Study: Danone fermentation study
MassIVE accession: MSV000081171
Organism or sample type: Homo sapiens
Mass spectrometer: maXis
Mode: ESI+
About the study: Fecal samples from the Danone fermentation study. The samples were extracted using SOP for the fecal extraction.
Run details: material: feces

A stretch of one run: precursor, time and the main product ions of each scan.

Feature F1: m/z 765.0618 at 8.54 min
87.0433 Th, 41.0
108.0870 Th, 32.7
115.0751 Th, 25.2
117.0907 Th, 100.0
157.1214 Th, 22.6
160.1410 Th, 13.2
166.1291 Th, 15.0
173.1166 Th, 15.4
175.1346 Th, 69.2
176.1357 Th, 14.1
195.1494 Th, 10.9
204.1563 Th, 28.0
224.1666 Th, 20.1
233.1723 Th, 44.7
251.1843 Th, 16.5
260.2375 Th, 25.4
262.1750 Th, 16.2
262.1968 Th, 18.0
267.1734 Th, 12.2
291.2160 Th, 36.5
292.2216 Th, 14.7
337.1043 Th, 28.8
349.2588 Th, 19.0
588.5422 Th, 30.4
750.5939 Th, 20.5
761.5656 Th, 17.9
762.5540 Th, 11.1
763.4847 Th, 18.8

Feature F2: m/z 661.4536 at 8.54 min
81.0314 Th, 10.2
87.0429 Th, 5.0
97.0274 Th, 3.5
101.0669 Th, 3.6
111.0797 Th, 3.7
115.0746 Th, 4.0
117.0923 Th, 5.1
157.1217 Th, 7.2
206.1404 Th, 8.4
215.1670 Th, 3.9
233.1334 Th, 3.3
235.1633 Th, 3.7
255.2019 Th, 3.4
282.2737 Th, 3.6
348.2244 Th, 3.4
357.2542 Th, 3.6
415.2623 Th, 3.8
422.2299 Th, 3.3
491.3774 Th, 5.7
495.2435 Th, 4.7
563.3953 Th, 3.7
657.4739 Th, 3.8
658.4304 Th, 4.5
658.9858 Th, 14.3
659.4086 Th, 4.8
659.4703 Th, 29.7
659.5789 Th, 4.0
661.4525 Th, 100.0

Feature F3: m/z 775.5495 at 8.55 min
81.0298 Th, 23.0
87.0427 Th, 13.8
99.0789 Th, 19.8
101.0956 Th, 23.3
117.0909 Th, 100.0
157.1216 Th, 25.1
175.1329 Th, 49.1
184.0719 Th, 37.1
186.1239 Th, 61.3
215.1454 Th, 72.2
233.1736 Th, 44.8
244.1648 Th, 49.1
273.1885 Th, 49.5
291.2156 Th, 15.1
302.2101 Th, 35.5
302.7109 Th, 27.1
331.2298 Th, 33.4
389.2519 Th, 36.2
447.2921 Th, 37.7
448.2915 Th, 14.2
505.3326 Th, 26.9
506.3447 Th, 19.6
563.3749 Th, 38.1
621.4250 Th, 22.8
622.4216 Th, 16.2
679.4540 Th, 19.5
735.4782 Th, 15.4
737.4997 Th, 26.2

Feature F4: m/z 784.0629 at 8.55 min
81.0310 Th, 9.4
99.0769 Th, 8.5
115.0741 Th, 11.2
117.0907 Th, 25.6
175.1330 Th, 18.4
186.1247 Th, 10.6
215.1445 Th, 17.7
233.1741 Th, 10.1
244.1649 Th, 14.3
273.1846 Th, 14.0
273.6939 Th, 8.3
331.2118 Th, 10.6
371.2398 Th, 8.7
389.2560 Th, 15.3
447.2975 Th, 19.7
505.3327 Th, 13.6
563.3779 Th, 22.9
564.3804 Th, 9.5
621.4181 Th, 18.9
679.4568 Th, 22.0
680.4762 Th, 8.5
737.5000 Th, 11.9
775.5607 Th, 13.0
776.0435 Th, 9.2
780.4789 Th, 9.1
781.5829 Th, 20.4
782.0876 Th, 10.6
784.0633 Th, 100.0

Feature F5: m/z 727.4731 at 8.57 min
81.0307 Th, 7.3
87.0436 Th, 21.5
99.0813 Th, 6.0
108.0844 Th, 13.6
115.0740 Th, 10.1
117.0907 Th, 26.0
137.1062 Th, 10.6
157.1200 Th, 7.2
159.1377 Th, 3.6
166.1299 Th, 3.7
175.1349 Th, 15.5
195.1492 Th, 5.2
200.1197 Th, 5.3
203.1255 Th, 3.7
206.1420 Th, 3.8
229.1403 Th, 3.5
233.1757 Th, 10.8
244.1701 Th, 3.4
291.2221 Th, 3.6
337.1084 Th, 3.2
389.2541 Th, 3.0
505.3405 Th, 4.3
679.4637 Th, 3.7
704.4609 Th, 5.0
724.5244 Th, 3.0
724.9932 Th, 32.4
725.4947 Th, 29.3
727.4761 Th, 100.0

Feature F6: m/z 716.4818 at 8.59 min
81.0323 Th, 13.9
87.0436 Th, 100.0
99.0799 Th, 9.1
101.0947 Th, 9.7
115.0744 Th, 7.4
117.0896 Th, 19.1
145.0832 Th, 15.3
175.1366 Th, 7.0
200.1232 Th, 30.4
203.1283 Th, 26.5
233.1749 Th, 9.9
258.1623 Th, 16.5
261.1703 Th, 12.1
284.7041 Th, 7.0
287.1861 Th, 15.3
287.6949 Th, 8.0
306.2811 Th, 23.6
307.2770 Th, 6.7
316.2013 Th, 8.8
337.1043 Th, 10.9
415.3044 Th, 15.0
513.2295 Th, 7.3
533.3296 Th, 11.5
545.3808 Th, 7.1
713.5004 Th, 11.5
713.5427 Th, 6.7
714.4602 Th, 9.9
714.5403 Th, 12.3

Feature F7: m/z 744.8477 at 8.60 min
87.0443 Th, 8.9
99.0796 Th, 6.6
117.0908 Th, 13.1
175.1332 Th, 9.5
215.1431 Th, 5.9
267.1772 Th, 7.2
325.2201 Th, 6.8
331.2078 Th, 8.7
380.2477 Th, 7.6
389.2563 Th, 10.8
409.2708 Th, 11.6
438.2892 Th, 7.8
447.2927 Th, 6.0
447.3159 Th, 7.4
467.3068 Th, 6.5
467.8133 Th, 7.6
496.3353 Th, 10.8
505.3361 Th, 9.7
563.3720 Th, 12.2
621.4139 Th, 8.1
641.4368 Th, 6.2
679.4656 Th, 10.6
737.4990 Th, 11.6
741.4930 Th, 9.7
741.9983 Th, 7.2
742.5089 Th, 14.0
743.1910 Th, 23.9
744.8454 Th, 100.0

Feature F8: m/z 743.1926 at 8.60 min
87.0441 Th, 31.7
99.0814 Th, 52.3
101.0958 Th, 38.6
117.0919 Th, 69.6
157.0998 Th, 27.1
175.1331 Th, 53.0
186.1246 Th, 35.9
305.8794 Th, 41.2
363.9087 Th, 24.8
364.2616 Th, 35.3
389.2523 Th, 52.6
409.2683 Th, 44.5
447.2916 Th, 44.1
467.3155 Th, 59.5
467.8033 Th, 28.4
496.3357 Th, 25.5
505.3408 Th, 40.2
525.3484 Th, 32.7
563.3795 Th, 29.7
583.8936 Th, 31.7
621.4316 Th, 23.9
679.4622 Th, 54.9
737.5048 Th, 48.4
738.5062 Th, 27.8
740.5739 Th, 38.2
741.4822 Th, 40.5
741.5308 Th, 45.1
743.1928 Th, 100.0

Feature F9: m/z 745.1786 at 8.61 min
87.0436 Th, 5.1
117.0899 Th, 11.2
175.1337 Th, 7.8
186.1245 Th, 7.8
325.2221 Th, 5.5
331.2129 Th, 5.0
389.2507 Th, 5.7
409.7617 Th, 4.5
429.7805 Th, 3.4
438.2824 Th, 5.0
447.2903 Th, 9.8
467.3205 Th, 4.1
467.8103 Th, 5.4
496.3298 Th, 3.3
505.3263 Th, 5.7
525.3492 Th, 5.0
525.8584 Th, 3.4
554.3732 Th, 3.7
563.3847 Th, 4.2
612.3992 Th, 3.4
621.4258 Th, 3.4
679.4631 Th, 4.4
737.5144 Th, 3.8
741.4921 Th, 3.6
742.4982 Th, 3.9
743.1894 Th, 12.9
743.5239 Th, 23.0
745.1799 Th, 100.0

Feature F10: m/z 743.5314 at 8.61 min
87.0438 Th, 31.9
99.0804 Th, 33.3
115.0755 Th, 25.5
117.0923 Th, 27.8
157.1191 Th, 21.2
186.1239 Th, 19.8
233.1772 Th, 22.3
302.2047 Th, 21.4
306.2083 Th, 19.8
308.2941 Th, 21.2
313.1970 Th, 19.4
383.2581 Th, 26.9
389.2594 Th, 20.5
438.2911 Th, 20.3
438.7908 Th, 24.8
447.2860 Th, 43.3
496.3347 Th, 52.8
505.3338 Th, 28.7
525.3515 Th, 21.6
525.8515 Th, 26.2
554.3732 Th, 32.8
621.4166 Th, 40.8
679.4642 Th, 25.0
737.5025 Th, 54.4
738.5027 Th, 21.2
740.4913 Th, 19.4
741.4911 Th, 40.1
743.5333 Th, 100.0

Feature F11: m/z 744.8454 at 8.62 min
99.0787 Th, 13.1
117.0915 Th, 15.6
157.1066 Th, 4.3
175.1326 Th, 7.7
186.1220 Th, 5.0
306.2113 Th, 4.7
325.2155 Th, 5.7
331.2067 Th, 4.6
344.9051 Th, 4.6
380.2466 Th, 9.5
389.2500 Th, 7.5
409.2672 Th, 7.2
409.7680 Th, 5.1
438.2906 Th, 9.2
447.2999 Th, 8.4
467.3024 Th, 4.2
467.8088 Th, 4.4
505.3389 Th, 7.4
525.3497 Th, 6.1
563.3714 Th, 5.4
621.4169 Th, 6.0
679.4699 Th, 5.7
737.5031 Th, 12.5
738.5045 Th, 5.7
741.4838 Th, 4.5
741.5356 Th, 4.5
743.1891 Th, 25.3
744.8466 Th, 100.0

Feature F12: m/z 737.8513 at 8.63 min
81.0322 Th, 50.6
87.0449 Th, 58.3
99.0807 Th, 77.7
101.0965 Th, 100.0
117.0882 Th, 72.0
175.1348 Th, 60.8
186.1243 Th, 58.9
215.1482 Th, 53.5
233.1743 Th, 77.0
247.8304 Th, 47.1
267.1763 Th, 57.7
273.1884 Th, 58.0
305.8716 Th, 55.4
331.2146 Th, 66.9
389.2484 Th, 80.6
409.2659 Th, 49.0
438.2894 Th, 62.7
447.2935 Th, 79.3
467.3076 Th, 54.8
467.8114 Th, 53.8
496.3265 Th, 52.5
505.3329 Th, 82.8
525.3475 Th, 96.2
563.3755 Th, 95.2
564.3854 Th, 53.2
583.3947 Th, 56.4
621.4208 Th, 92.0
735.4698 Th, 67.9
